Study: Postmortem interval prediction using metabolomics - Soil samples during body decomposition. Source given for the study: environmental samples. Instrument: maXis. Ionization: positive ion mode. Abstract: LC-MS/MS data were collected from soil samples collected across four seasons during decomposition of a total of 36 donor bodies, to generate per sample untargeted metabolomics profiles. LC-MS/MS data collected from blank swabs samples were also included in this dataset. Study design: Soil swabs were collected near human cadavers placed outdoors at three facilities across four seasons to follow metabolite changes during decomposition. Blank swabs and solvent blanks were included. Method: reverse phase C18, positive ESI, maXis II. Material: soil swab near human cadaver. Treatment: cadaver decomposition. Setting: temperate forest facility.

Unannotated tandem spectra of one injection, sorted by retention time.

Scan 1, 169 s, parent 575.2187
strong (>30%): 337.1055 365.1343 575.2127
medium (5-30%): 204.1096 261.1166 262.1199 269.1367 338.1123 349.0197 366.1089 366.1426
weak (<5%): 233.0868 261.0712 265.0210 281.1417 307.1338 317.1384 365.0709

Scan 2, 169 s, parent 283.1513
strong (>30%): 283.1536
medium (5-30%): 85.0990 101.0620 123.0395 129.0498 133.0650 147.0822 176.1145 185.0823 207.1354 223.2296 245.1170 263.0575 265.1451 265.2593 266.1491 266.2615 267.1285

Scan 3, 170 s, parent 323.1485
strong (>30%): 113.0447 159.1115 163.0803 187.1397 195.1383 201.0570 221.0779 221.1193 227.2120 247.1578 247.2274 255.0553 268.2134 269.0677 275.0514 305.1323 312.0666 321.1337

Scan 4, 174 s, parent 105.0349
strong (>30%): 105.0342
medium (5-30%): 105.0632

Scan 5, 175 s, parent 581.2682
strong (>30%): 267.1559
medium (5-30%): 268.1581 337.1020
weak (<5%): 265.1377 267.0756 321.0980 338.1008 339.1116 365.1081 369.1910 579.2246

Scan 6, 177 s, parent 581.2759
strong (>30%): 267.1565
medium (5-30%): 268.1624 337.1052

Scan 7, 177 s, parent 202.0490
strong (>30%): 202.0505
medium (5-30%): 99.0094 100.9921 111.0360 115.0151 123.0808 143.0682 149.0875 160.0299 160.0508 165.0913 174.0896 176.9564 178.9954 182.8953 183.1023 185.1095
weak (<5%): 162.0282

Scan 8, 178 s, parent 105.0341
strong (>30%): 105.0350
medium (5-30%): 95.0098

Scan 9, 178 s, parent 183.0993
strong (>30%): 88.9291 95.0898 121.1008 122.1263 123.0866 123.1118 124.0584 125.0538 131.9725 147.1182 159.9319 159.9703 161.9554 165.0931 165.1170 177.9745
medium (5-30%): 125.0972 141.9709

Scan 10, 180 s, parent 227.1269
strong (>30%): 209.1534 227.1232
medium (5-30%): 93.0700 97.1065 127.1138 149.0403 151.1135 153.0915 165.1251 167.0991 173.0925 190.1744 191.0906 209.0660 209.1004 209.1949 211.0845 219.0507

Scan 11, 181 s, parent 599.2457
strong (>30%): 285.1260 337.0983
medium (5-30%): 182.0873 211.1104 227.0561 247.0326 283.1478 284.1395 285.0891 286.1199 299.1586 319.0973 323.1123 338.0673 338.1136 338.2033 353.1998 365.1345

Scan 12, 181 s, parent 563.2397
strong (>30%): 247.0947 337.1027 351.1734
medium (5-30%): 149.1314 227.0722 257.1396 264.0603 267.1547 281.1381 301.0742 305.1390 317.1388 338.0959 351.1004 365.1491 403.2540 526.2359 561.2089

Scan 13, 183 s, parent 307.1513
strong (>30%): 307.1515
medium (5-30%): 305.1368
weak (<5%): 110.1051 131.0752 173.0816 183.1378 185.0849 209.1471 243.0746 249.1054 255.1827 269.1451 270.7174 288.0915 289.1264 291.1200 305.1685 305.2397

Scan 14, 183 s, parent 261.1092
strong (>30%): 261.1085
medium (5-30%): 96.9472 105.0266 135.1149 144.0258 149.0052 149.0951 197.1343 215.0835 221.2046 225.1131 225.1553 227.1410 245.1595 251.1258 256.1237
weak (<5%): 135.0487 259.1208

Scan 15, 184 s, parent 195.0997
strong (>30%): 195.1004
medium (5-30%): 93.0755 99.0451 119.0908 168.1057 177.0915 177.1265 178.0963
weak (<5%): 177.0666

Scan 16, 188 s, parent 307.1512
strong (>30%): 307.1484
weak (<5%): 85.0303 101.0264 105.0359 129.0603 132.0854 146.0559 149.0252 159.0776 187.0555 231.1196 253.1496 271.1603 285.1106 287.1225 289.0894 303.9598 305.1434

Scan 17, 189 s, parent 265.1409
strong (>30%): 249.1086 265.1418
medium (5-30%): 144.0585 170.1183 183.1008 190.0522 205.0721 209.1134 211.0184 217.0965 218.1005 221.1554 224.0998 229.1436 231.1313 235.0908 243.0525 260.0775

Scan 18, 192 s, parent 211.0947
strong (>30%): 105.0328 149.0592 211.0931
medium (5-30%): 99.0393 145.0208 149.0291 150.0660 151.1464 171.0670 192.1126 200.0993
weak (<5%): 105.0071 105.0828 160.9942 163.1126 170.0609 192.0268 193.1169

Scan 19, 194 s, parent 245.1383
strong (>30%): 105.0360 107.0884 113.0336 125.0600 163.1053 165.1055 185.1248 189.1212 207.0497 210.0554 211.0819 217.0656 226.2233 227.1104 227.1233 227.1839 229.1296

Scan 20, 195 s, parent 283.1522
strong (>30%): 105.0259 283.1485
medium (5-30%): 95.0813 99.0424 99.1172 137.0958 155.0915 178.9981 183.0732 193.1222 205.1521 238.0798 247.1335 247.2414 265.1412 265.2137 267.0607 267.2618

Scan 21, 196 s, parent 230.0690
strong (>30%): 105.0326 150.0635 160.9895 197.0112 215.0211 230.0666
medium (5-30%): 100.9895 106.0373 142.9992 149.0575 151.0688 163.0243 178.9933 181.0406 212.0999 214.9874 216.0318 225.0696

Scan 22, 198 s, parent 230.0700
strong (>30%): 105.0021 105.0348 149.0616 150.0633 197.0156 212.1028 215.0195 230.0677
medium (5-30%): 95.0848 105.0183 160.9685 160.9924 169.0892 179.0030 195.1056 199.0080 225.0440 226.0698

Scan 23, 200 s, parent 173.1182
strong (>30%): 109.1011 173.1195
medium (5-30%): 91.0537 105.0382 136.9050 137.0606 149.9995 155.1155 156.1003

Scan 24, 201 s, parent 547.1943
strong (>30%): 337.1048
medium (5-30%): 233.0787 338.1068
weak (<5%): 339.1213

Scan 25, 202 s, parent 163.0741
strong (>30%): 105.0309
medium (5-30%): 103.0536 107.0708 131.0419

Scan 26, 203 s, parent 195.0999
strong (>30%): 195.0978
medium (5-30%): 93.0715 125.0169 135.0422 149.1358 161.1008 165.8580 166.1062 173.0508 179.8608
weak (<5%): 177.1133 177.1522 179.1247 191.0603

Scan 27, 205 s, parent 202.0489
strong (>30%): 202.0488
medium (5-30%): 156.0939 165.0944 179.0036 183.0838 191.0634
weak (<5%): 153.1378 181.0412

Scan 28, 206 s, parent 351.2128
strong (>30%): 177.0932 235.0835 269.1877 293.1332 333.2220 335.1773 349.1973
medium (5-30%): 101.0584 126.1069 196.0658 222.0814 237.1103 253.1232 272.0318 283.0170 295.1447 327.1659 332.1974

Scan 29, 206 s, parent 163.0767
strong (>30%): 163.0791
medium (5-30%): 104.9810 105.0250 106.0385

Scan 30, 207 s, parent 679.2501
strong (>30%): 337.1049 365.1336
medium (5-30%): 335.1840 338.0708 338.1111 363.1790 366.1380
weak (<5%): 338.0347 351.2012 365.0110 365.2055 365.2301 367.1448 367.2081 399.1096 407.1606

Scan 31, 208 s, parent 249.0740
strong (>30%): 129.0510 249.0764
medium (5-30%): 95.0820 129.0167 151.0082 155.1112 156.9929 165.0912 194.1167 201.9990 215.0228 220.0784 225.0303 226.0433 243.9913
weak (<5%): 229.0668

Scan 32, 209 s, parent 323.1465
strong (>30%): 321.1637 323.1434
medium (5-30%): 101.0815 105.0341 133.1019 161.0994 209.1207 211.0899 221.0775 249.0726 263.1384 277.0795 283.2663 305.1700 305.2064 307.1598 318.0975 321.2612

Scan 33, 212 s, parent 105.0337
strong (>30%): 105.0338
medium (5-30%): 105.0074 105.0724
weak (<5%): 105.4146

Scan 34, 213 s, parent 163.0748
strong (>30%): 105.0356 105.0691
medium (5-30%): 106.0395

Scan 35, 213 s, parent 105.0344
strong (>30%): 105.0342 105.0749

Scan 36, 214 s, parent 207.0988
strong (>30%): 207.1019
medium (5-30%): 101.0455 105.0194 105.0384 109.0727 162.0993 191.9310 203.0594

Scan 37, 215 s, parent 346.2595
strong (>30%): 346.2592
medium (5-30%): 163.0760 164.0806 173.1196 211.1394
weak (<5%): 121.0889 156.1320 187.0898 187.1035 190.1169 291.1957 293.2075 311.1898 311.2204 312.2242 327.1087 329.2180 344.2494

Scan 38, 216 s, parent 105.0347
strong (>30%): 105.0341
medium (5-30%): 104.0528 105.0710
weak (<5%): 105.3408

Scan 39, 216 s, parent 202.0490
strong (>30%): 81.9214 125.0586 137.1055 142.0225 167.1098 183.1194 184.0324 185.0914

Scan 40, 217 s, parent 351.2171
strong (>30%): 349.1974 351.2189
medium (5-30%): 107.0564 149.0638 211.1357 245.1141 251.1234 251.1390 285.1033 333.1906 335.1686
weak (<5%): 96.0899 179.0679 295.2402 327.0671 331.1473 332.1900 335.1427

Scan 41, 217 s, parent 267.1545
strong (>30%): 267.1545
medium (5-30%): 97.0671 109.0677 111.0806 154.0911 165.0415 171.1120 177.1423 205.1291 213.1326 225.1351 245.0455 249.1572 249.1814 250.0893 263.1266
weak (<5%): 232.0843 232.1011

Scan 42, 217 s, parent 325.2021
strong (>30%): 291.2024 306.1851 309.2118 325.2009
medium (5-30%): 99.0443 101.0611 109.0992 121.0613 147.1199 149.0988 153.0530 155.0982 193.1236 196.1126 249.1836 256.0950 273.1508 273.1916

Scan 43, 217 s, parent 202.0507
strong (>30%): 202.0480
medium (5-30%): 107.0820 174.0526 183.1292 183.1493 187.0796

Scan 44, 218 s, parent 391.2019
strong (>30%): 391.2057
medium (5-30%): 143.1050 164.0913 186.0573 187.1054 189.0804 190.0990 192.0756 219.0951 245.0508 282.1883 333.1412 371.1552 371.2103 374.0779 374.1728 389.1580 389.1918

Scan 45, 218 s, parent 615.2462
strong (>30%): 337.1112 615.2431
medium (5-30%): 165.0646 175.1035 181.0484 206.9768 219.1288 249.0637 277.1706 299.1196 303.1267 339.1656 359.1598 365.1317 416.2003 482.1935 612.3206 613.3753

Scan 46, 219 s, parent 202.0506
strong (>30%): 202.0467
medium (5-30%): 97.0853 113.0886 135.0450 163.0722 178.9947

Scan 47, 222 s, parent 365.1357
strong (>30%): 365.1348
weak (<5%): 81.0286 108.0500 160.9933 177.1325 181.1252 183.1003 205.1367 225.0494 233.0982 263.1217 279.1585 302.0806 306.1399 347.1951 363.1170 363.1581 363.2122

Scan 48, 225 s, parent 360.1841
strong (>30%): 163.0745
medium (5-30%): 105.0266 122.0988 159.0724 164.0895 171.1036 179.0226 203.1393 206.1245 213.0939 223.1468 232.1619 248.1713 253.1062 254.9991 263.2198 285.0600 341.1988

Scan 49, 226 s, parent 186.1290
strong (>30%): 163.1147 169.1245
medium (5-30%): 97.9707 109.0628 122.1068 145.1099 146.1016 157.1330 164.0903 167.1015 181.1250 182.1284

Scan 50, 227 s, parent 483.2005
strong (>30%): 147.0785 213.0444 481.2430 481.2869
medium (5-30%): 141.1000 183.0988 187.0717 189.0580 246.0478 251.1624 279.0782 305.1923 309.1287 319.1311 415.1478 439.1850 463.2305 481.1979

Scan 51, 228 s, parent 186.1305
strong (>30%): 163.1167 181.0191 181.1108
medium (5-30%): 105.0668 116.0630 123.1079 127.1566 139.1046 163.0838 167.0729 169.0898 170.0440 179.9843 182.1312

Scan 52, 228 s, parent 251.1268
strong (>30%): 251.1232
medium (5-30%): 127.0456 137.1392 167.0206 173.0731 175.1519 189.1634 207.0618 245.1180 247.0904 249.0801
weak (<5%): 81.0742 107.0649 191.1842 197.0966 222.1332 236.0219

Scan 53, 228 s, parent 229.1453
strong (>30%): 211.1106 229.1413
medium (5-30%): 94.9053 99.0790 100.9059 105.0355 147.0803 149.0518 150.0593 155.1113 169.0781 185.0684 187.0254 195.1071 204.9689 207.0192 212.0929 213.1232

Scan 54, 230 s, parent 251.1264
strong (>30%): 251.1280
medium (5-30%): 127.1169 137.0963 153.1042 154.9775 163.1155 177.0115 179.1321 211.0916 216.1839 223.1068 233.0171 235.1012 241.0394 245.0875 249.0493
weak (<5%): 108.1471 152.1115

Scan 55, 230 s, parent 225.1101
strong (>30%): 93.0652 95.0536 105.0386 117.8463 194.1164 207.1355 209.1034 209.1377 209.1619 223.0580
medium (5-30%): 125.0690 125.8917 135.0688 216.9953 220.0396

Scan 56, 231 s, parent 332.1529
strong (>30%): 149.0601
medium (5-30%): 83.0308 105.0380 148.1204 149.0223 150.0694 162.0872 165.0532 167.0741 197.1172 216.9610 259.1604 261.1985 295.1871 296.1939 315.1360 330.2532
weak (<5%): 111.1170

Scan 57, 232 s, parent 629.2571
strong (>30%): 629.2509
medium (5-30%): 187.1102 195.0658 263.1530 269.1016 287.0679 307.0970 313.1266 337.0959 338.0815 347.1718 360.1371 423.1447 499.1707 567.2329 569.2247 625.9257 627.2429

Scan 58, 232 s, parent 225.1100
strong (>30%): 225.1107
medium (5-30%): 207.1144
weak (<5%): 99.0776 113.9617 133.0869 165.0279 179.0052 207.0460 209.1348

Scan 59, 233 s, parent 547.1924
strong (>30%): 337.1029
medium (5-30%): 233.0829 338.1076
weak (<5%): 233.0295 234.0867 267.1565 309.1292 333.1601 333.2164 335.1820 336.9968 337.2015 339.1081 347.1628 435.2433 544.1617

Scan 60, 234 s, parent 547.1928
strong (>30%): 337.1019 338.1106
medium (5-30%): 233.0790
weak (<5%): 163.0707 171.1165 173.0599 179.1045 190.9567 218.0628 233.1075 234.0768 281.0987 335.1375 339.1223 345.2453 351.2153 427.2112 545.2520

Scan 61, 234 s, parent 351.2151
strong (>30%): 349.1566 349.1974
medium (5-30%): 97.1063 99.1142 121.1060 141.0938 144.0390 151.1029 159.1271 165.0933 183.0635 190.8213 207.1125 281.0637 295.2429 333.2998 334.2045 349.1292

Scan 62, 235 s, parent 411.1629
strong (>30%): 411.1687
medium (5-30%): 131.0866 163.0852 190.1187 194.0811 220.0698 221.1109 231.1101 235.1174 253.1536 257.0433 302.1413 351.1272 365.1615 375.2166 376.2228 393.2335 409.2144

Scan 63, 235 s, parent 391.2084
strong (>30%): 373.2211 391.2088
medium (5-30%): 119.0890 125.0966 157.0716 181.0840 201.1492 217.1470 227.1256 231.1139 245.1479 269.1419 355.2221 357.1985 372.1912 374.2314 389.2031 389.3067

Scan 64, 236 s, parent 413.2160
strong (>30%): 411.1651 413.2106
medium (5-30%): 218.1162 223.0717 231.0993 237.1004 259.0794 272.1028 275.1744 343.1892 351.1472 378.1964 379.2640 395.2060 411.1017 411.1267 411.2005 411.2274

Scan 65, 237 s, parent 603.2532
strong (>30%): 365.1357
medium (5-30%): 261.1086 365.0534 366.1360 367.1496 367.1898 424.9757
weak (<5%): 163.0127 187.1105 210.0807 261.0604 262.0754 262.0972 289.1498 337.0353 337.1031 369.2319 417.1498

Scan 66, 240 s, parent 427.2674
strong (>30%): 427.2681
medium (5-30%): 173.0282 223.1379 233.0776 275.2084 425.2384
weak (<5%): 88.0982 124.0831 171.1240 200.0268 205.0477 251.0838 252.1708 285.9657 293.1820 349.1278 409.2114 409.2658

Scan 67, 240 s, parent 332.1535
strong (>30%): 149.0612
medium (5-30%): 105.0343 148.9733 157.1872 158.1594 170.1159 188.1311 213.0872 219.0560 231.2032 232.9901 244.1669 265.2196 277.2188 312.2295 315.2085 330.0778 330.2601

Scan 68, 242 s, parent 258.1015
strong (>30%): 105.0369 160.9903 163.0398 163.0716 164.0783 197.0124 209.0718 240.1304
medium (5-30%): 149.0535 164.0574 178.9931 186.8140 197.1514 225.1481 239.0339 242.0523 243.1814 255.0566

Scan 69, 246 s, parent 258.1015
strong (>30%): 163.0769 164.0751 197.0086 215.0245 240.1272
medium (5-30%): 97.0552 105.0351 160.9912 163.0529 173.0388 177.1359 191.0555 194.0245 197.2094 216.0013 237.0434 239.1175 241.1448

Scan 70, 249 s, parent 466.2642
strong (>30%): 117.0739 156.0702 166.1358 185.0796 188.9951 199.0744 203.0896 255.0988 257.0691 265.1098 267.0997 269.0490 294.1548 295.1496 295.2212 417.2435 463.2312 464.2663

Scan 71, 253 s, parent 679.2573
strong (>30%): 337.1041 365.1365
medium (5-30%): 338.1167 351.2159 353.2346 366.1389 369.1985
weak (<5%): 186.1130 233.0852 243.1006 338.0828 349.2029 352.2216 361.1214 363.1803 365.0269 366.0769 367.1264

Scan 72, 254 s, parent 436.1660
strong (>30%): 436.1658
medium (5-30%): 105.0659 277.2270 317.1159 317.1402 377.1316 434.2444
weak (<5%): 196.1211 235.1398 280.1526 299.1423 315.1115 319.1808 330.8210 341.1010 347.1104 378.7156 417.2445

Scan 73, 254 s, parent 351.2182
strong (>30%): 351.2150
medium (5-30%): 199.1251 335.2166 349.1092 349.1384 349.1993 349.2383
weak (<5%): 133.1083 158.0905 163.0630 192.0730 193.0953 233.1221 249.1160 289.0737 295.1130 333.1697 333.2230

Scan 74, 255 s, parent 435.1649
strong (>30%): 435.1623
medium (5-30%): 235.1326 377.1542 433.2481
weak (<5%): 109.0670 153.0968 157.0950 160.0900 175.0846 175.1112 227.1352 233.0855 261.1145 277.1393 314.1235 317.1376 415.2317 417.2495
